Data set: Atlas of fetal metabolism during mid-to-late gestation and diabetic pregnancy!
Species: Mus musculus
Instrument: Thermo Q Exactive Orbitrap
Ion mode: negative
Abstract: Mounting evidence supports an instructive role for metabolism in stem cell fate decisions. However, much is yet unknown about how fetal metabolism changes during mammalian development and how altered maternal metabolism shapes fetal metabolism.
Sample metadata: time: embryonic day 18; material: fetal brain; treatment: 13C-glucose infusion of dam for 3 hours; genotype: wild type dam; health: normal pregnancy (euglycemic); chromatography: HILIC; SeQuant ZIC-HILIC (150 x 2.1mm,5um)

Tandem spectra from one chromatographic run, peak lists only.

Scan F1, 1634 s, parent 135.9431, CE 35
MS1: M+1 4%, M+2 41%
80.9633:3 109.9401:100 135.9431:70

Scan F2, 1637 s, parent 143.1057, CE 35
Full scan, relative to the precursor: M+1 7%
64.0792:3 78.9980:5 99.0432:8 123.9786:3 125.0953:3 143.1058:100

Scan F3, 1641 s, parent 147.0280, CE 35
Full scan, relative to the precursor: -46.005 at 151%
72.0531:38 147.0270:100

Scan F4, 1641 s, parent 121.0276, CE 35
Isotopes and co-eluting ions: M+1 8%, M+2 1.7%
79.9556:12 93.0327:15 94.9913:6 121.0276:100

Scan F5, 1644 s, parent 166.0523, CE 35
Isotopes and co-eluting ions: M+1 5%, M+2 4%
68.9940:5 79.9555:38 80.9634:3 122.9655:1 140.9758:1 166.0522:100

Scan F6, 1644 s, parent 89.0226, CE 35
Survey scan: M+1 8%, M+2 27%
59.0121:6 73.0098:4 89.0226:100

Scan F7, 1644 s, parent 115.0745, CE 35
57.0761:4 60.0309:4 68.9940:6 71.0121:100 71.0485:18 115.0745:66

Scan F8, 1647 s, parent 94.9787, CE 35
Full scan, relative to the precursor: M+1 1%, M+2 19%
76.9682:100 94.9787:88

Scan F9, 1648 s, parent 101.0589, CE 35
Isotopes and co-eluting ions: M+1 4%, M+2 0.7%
56.9942:90 60.9914:54 61.9866:3 73.0278:3 99.0408:3 101.0589:100

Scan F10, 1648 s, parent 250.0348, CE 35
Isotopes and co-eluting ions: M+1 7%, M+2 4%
79.9553:2 166.0523:100

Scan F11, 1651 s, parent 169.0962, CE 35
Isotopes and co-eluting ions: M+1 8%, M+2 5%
66.0331:3 71.0120:8 82.0284:2 98.9021:2 108.0428:2 125.0950:7 126.0984:3 169.0962:100

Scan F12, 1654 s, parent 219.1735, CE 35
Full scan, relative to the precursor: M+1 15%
219.0799:1 219.1153:1 219.1382:1 219.1736:100 219.2190:1 219.2554:1

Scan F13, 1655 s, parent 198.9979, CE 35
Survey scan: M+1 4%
58.9922:21 68.9940:23 128.9949:100 146.9856:13 180.9418:3

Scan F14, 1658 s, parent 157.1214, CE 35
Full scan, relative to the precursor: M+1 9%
90.9695:7 113.0589:9 148.0116:2 157.1214:100

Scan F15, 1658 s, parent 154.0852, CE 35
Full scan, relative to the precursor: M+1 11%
85.0026:13 94.9811:9 127.0245:32 154.0853:100

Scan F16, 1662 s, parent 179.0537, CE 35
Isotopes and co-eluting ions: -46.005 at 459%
62.0451:69 64.0771:64 87.0068:100 179.0549:98

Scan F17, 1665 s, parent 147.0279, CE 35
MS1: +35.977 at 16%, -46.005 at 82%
53.0813:35 68.0914:57 74.9079:43 87.0068:68 147.0268:100

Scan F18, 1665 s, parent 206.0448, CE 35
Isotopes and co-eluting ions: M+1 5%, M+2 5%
79.9555:7 166.0522:100

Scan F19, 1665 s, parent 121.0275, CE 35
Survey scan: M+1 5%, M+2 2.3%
78.8864:6 79.9555:6 93.0328:11 94.0278:7 94.9911:12 102.1080:7 121.0275:100

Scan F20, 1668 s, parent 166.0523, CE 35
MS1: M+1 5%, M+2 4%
68.9940:4 79.9555:38 80.9634:3 122.9653:1 140.9760:1 166.0522:100

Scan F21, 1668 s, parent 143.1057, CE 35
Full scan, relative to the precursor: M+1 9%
60.0917:2 76.9892:3 78.9983:5 99.0432:9 99.0795:2 124.0108:2 143.1057:100

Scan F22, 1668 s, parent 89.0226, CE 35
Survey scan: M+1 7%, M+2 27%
71.0121:4 73.0097:4 89.0226:100

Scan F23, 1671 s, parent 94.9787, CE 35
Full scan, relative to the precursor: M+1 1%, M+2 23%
76.9682:100 94.9787:84

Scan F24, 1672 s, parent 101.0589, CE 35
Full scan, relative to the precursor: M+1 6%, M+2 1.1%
56.9942:96 60.9914:51 61.9866:3 99.0408:3 101.0589:100

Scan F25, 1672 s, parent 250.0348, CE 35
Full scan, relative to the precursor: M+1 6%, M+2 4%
79.9556:3 166.0523:100

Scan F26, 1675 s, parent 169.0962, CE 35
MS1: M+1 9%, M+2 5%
57.0327:1 66.0332:3 66.9710:2 68.0123:3 71.0120:7 81.9513:2 82.0282:2 86.9116:2 125.0946:5 152.9859:2 169.0961:100

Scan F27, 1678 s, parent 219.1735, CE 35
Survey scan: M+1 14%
219.0853:1 219.1140:1 219.1306:1 219.1736:100 219.2506:1

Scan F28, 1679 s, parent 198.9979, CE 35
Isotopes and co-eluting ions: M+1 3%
58.9922:21 68.9940:25 128.9948:100 146.9856:14 155.1056:3 180.9421:3
